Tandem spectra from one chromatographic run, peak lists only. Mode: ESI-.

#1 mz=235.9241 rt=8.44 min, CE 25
{76.6358, 9.3} {87.6544, 9.6} {87.9236, 19.4} {103.9184, 61.0} {104.9259, 8.5} {146.9370, 15.3} {168.0259, 100.0} {212.5689, 10.2} {213.4305, 9.9}

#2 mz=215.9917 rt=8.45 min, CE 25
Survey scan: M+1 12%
{144.0069, 2.1} {215.9913, 100.0}

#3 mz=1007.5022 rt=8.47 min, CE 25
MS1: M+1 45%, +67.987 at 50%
{241.0096, 15.9} {269.2477, 18.5} {303.2308, 16.9} {405.2395, 10.9} {426.3137, 7.6} {567.2956, 8.4} {788.7823, 6.4} {871.5273, 100.0}

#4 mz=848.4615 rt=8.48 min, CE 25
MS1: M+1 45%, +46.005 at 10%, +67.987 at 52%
{112.9837, 7.3} {253.2142, 32.1} {279.2307, 100.0} {294.7800, 4.3} {415.9811, 4.7} {450.2563, 5.1} {675.3324, 5.3} {689.7921, 4.0} {712.4870, 65.7} {780.4813, 8.9}

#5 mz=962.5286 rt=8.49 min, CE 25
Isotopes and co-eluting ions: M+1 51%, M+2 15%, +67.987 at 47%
{94.3684, 4.2} {112.9838, 100.0} {126.2165, 5.8} {134.2436, 5.3} {136.7587, 4.9} {151.3863, 4.7} {225.2558, 4.6} {231.6472, 6.2} {301.5489, 5.8} {363.5565, 4.7} {639.3276, 4.6}

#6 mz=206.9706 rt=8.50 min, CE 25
{118.9913, 16.3} {121.0278, 3.1} {162.9810, 100.0} {164.8934, 3.2} {206.9708, 47.8}

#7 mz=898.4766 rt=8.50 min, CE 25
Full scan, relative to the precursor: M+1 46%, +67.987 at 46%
{112.9842, 7.5} {152.9936, 5.1} {241.0102, 17.1} {279.2305, 27.1} {295.2611, 17.0} {296.2637, 6.5} {303.2309, 100.0} {303.2697, 6.2} {304.2355, 5.1} {379.0243, 3.8} {431.2514, 7.7} {432.2592, 4.9} {476.2773, 9.4} {529.8389, 4.3} {636.1441, 4.5} {658.5582, 4.5} {762.5032, 55.6} {830.4922, 16.8}

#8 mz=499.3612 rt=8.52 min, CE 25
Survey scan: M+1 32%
{87.8897, 8.9} {110.9321, 13.7} {125.0955, 92.5} {157.0101, 8.3} {168.0358, 11.5} {187.0950, 57.6} {243.1220, 40.1} {255.2313, 100.0} {261.1320, 45.0} {294.8866, 15.6} {347.1177, 8.9} {499.3648, 58.9}

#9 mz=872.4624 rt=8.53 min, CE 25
{110.9286, 7.0} {110.9386, 4.4} {112.9838, 8.6} {152.9936, 9.9} {177.0918, 5.4} {241.0101, 24.3} {255.2313, 46.3} {257.2260, 17.3} {268.1951, 5.0} {269.2461, 22.0} {270.2512, 8.4} {285.8682, 5.7} {301.2158, 94.0} {303.2308, 24.4} {304.2349, 7.6} {385.2450, 5.2} {452.2769, 11.3} {567.2922, 7.6} {736.4886, 100.0} {804.4722, 17.6}

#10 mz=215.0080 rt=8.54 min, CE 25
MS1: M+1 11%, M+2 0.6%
{214.9582, 0.8} {215.0079, 100.0}

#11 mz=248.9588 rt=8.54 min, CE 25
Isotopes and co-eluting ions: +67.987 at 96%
{112.9838, 100.0} {136.9085, 3.1} {180.9104, 18.7}

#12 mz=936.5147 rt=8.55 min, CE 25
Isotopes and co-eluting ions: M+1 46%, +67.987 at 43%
{89.9799, 3.0} {112.9838, 100.0} {144.9896, 3.2} {180.9717, 9.2} {489.7651, 3.2} {643.4421, 3.2} {701.4157, 3.6} {778.9608, 3.5} {835.4797, 3.2}

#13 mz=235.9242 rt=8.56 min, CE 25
{87.9236, 14.5} {96.3107, 7.9} {103.3100, 7.4} {103.9184, 56.9} {114.3880, 6.5} {115.1574, 6.9} {123.9449, 12.1} {146.9368, 13.9} {168.0259, 100.0} {187.9949, 7.5} {190.9273, 10.6} {191.9173, 16.3} {227.7779, 19.7} {235.9233, 7.1}

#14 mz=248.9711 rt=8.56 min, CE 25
{112.9838, 78.3} {180.9105, 15.5} {248.9714, 100.0}

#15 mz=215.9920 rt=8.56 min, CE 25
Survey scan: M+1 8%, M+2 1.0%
{144.0071, 2.0} {215.9916, 100.0}

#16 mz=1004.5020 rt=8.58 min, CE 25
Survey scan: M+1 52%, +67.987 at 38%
{112.9839, 100.0} {128.1321, 3.2} {136.9081, 3.3} {180.9714, 9.3} {248.8990, 4.1} {248.9577, 5.8}

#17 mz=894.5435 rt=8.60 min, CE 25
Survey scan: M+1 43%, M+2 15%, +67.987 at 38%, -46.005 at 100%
{112.9838, 100.0} {168.0440, 7.2} {239.8723, 7.0} {255.1606, 6.8} {279.7931, 7.0} {330.3227, 7.1} {667.7798, 7.5}

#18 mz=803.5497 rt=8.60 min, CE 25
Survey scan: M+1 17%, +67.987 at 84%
{83.9619, 11.6} {110.9354, 14.1} {228.7345, 12.7} {251.2070, 12.4} {255.2322, 33.1} {256.2328, 38.1} {257.2370, 30.7} {268.3156, 14.4} {277.2155, 75.7} {278.2183, 100.0} {279.2223, 40.6} {280.2257, 34.6} {309.0209, 12.6} {332.9474, 12.2} {546.3749, 15.9} {549.6442, 12.3} {742.5287, 19.4} {743.5295, 93.2} {783.5997, 12.9}

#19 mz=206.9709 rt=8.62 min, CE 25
{118.9912, 15.7} {121.0274, 3.1} {162.9810, 100.0} {206.9709, 47.6}

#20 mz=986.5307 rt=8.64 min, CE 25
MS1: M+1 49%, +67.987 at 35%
{112.9838, 100.0} {180.9709, 8.1}

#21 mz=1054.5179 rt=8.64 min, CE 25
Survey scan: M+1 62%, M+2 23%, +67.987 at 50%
{112.9838, 100.0} {136.9078, 4.6} {180.9712, 12.6} {229.8495, 3.8} {248.9587, 6.9}

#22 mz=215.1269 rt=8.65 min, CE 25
{215.0079, 100.0} {215.0470, 0.7} {215.0569, 1.0} {215.1258, 0.5}

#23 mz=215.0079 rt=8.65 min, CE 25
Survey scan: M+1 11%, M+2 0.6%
{214.9591, 0.5} {215.0079, 100.0} {215.0470, 0.6} {215.0568, 0.9}

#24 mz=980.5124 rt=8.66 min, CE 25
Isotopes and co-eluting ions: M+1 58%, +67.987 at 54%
{118.9648, 5.5} {146.9592, 38.1} {174.9542, 100.0}

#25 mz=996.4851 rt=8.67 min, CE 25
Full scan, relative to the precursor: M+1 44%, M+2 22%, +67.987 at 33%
{102.9470, 43.9} {110.9272, 4.0} {135.1290, 4.4} {145.9403, 4.2} {146.9367, 100.0} {190.9267, 53.2} {541.8052, 3.6} {576.6524, 3.8} {610.3695, 3.3} {668.8562, 4.0} {764.1049, 3.5}

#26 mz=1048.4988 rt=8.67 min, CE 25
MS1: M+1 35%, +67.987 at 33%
{110.9374, 4.6} {146.9596, 10.2} {167.8428, 4.0} {174.9543, 100.0} {194.8120, 4.4} {216.2628, 4.4} {242.9411, 10.6} {324.2477, 3.8} {367.2168, 4.8} {409.4328, 4.4} {419.1624, 4.2} {545.9199, 4.5} {622.2393, 4.4} {734.0187, 5.1} {906.2775, 4.2}

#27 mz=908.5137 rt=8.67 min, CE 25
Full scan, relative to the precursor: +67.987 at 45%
{102.9551, 100.0} {301.8747, 8.4} {497.0724, 8.5} {765.7123, 8.2}

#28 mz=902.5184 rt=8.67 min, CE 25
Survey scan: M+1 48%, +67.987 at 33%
{79.9557, 4.0} {96.9584, 100.0}

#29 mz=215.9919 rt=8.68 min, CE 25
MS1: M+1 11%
{144.0071, 2.1} {215.9917, 100.0}

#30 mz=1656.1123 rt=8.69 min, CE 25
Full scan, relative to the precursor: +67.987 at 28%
{87.8371, 3.5} {168.0415, 3.5} {229.1949, 3.1} {255.2310, 50.1} {283.2415, 25.8} {301.5309, 12.1} {301.5722, 4.2} {327.2305, 85.2} {480.3073, 13.0} {790.5352, 100.0} {790.7023, 4.8}

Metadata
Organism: Mus musculus
MS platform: Thermo Q Exactive Plus Orbitrap
Study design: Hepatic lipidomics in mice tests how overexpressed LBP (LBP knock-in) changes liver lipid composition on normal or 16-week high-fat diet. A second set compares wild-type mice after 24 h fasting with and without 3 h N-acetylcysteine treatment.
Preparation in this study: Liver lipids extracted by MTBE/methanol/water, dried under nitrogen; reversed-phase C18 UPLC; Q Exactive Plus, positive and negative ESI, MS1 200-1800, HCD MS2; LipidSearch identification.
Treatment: normal diet
Method: negative mode, reversed phase C18
Genotype: LBP overexpression knock-in (LBP KI/KI)
Material: liver
Time: 16 weeks
Title: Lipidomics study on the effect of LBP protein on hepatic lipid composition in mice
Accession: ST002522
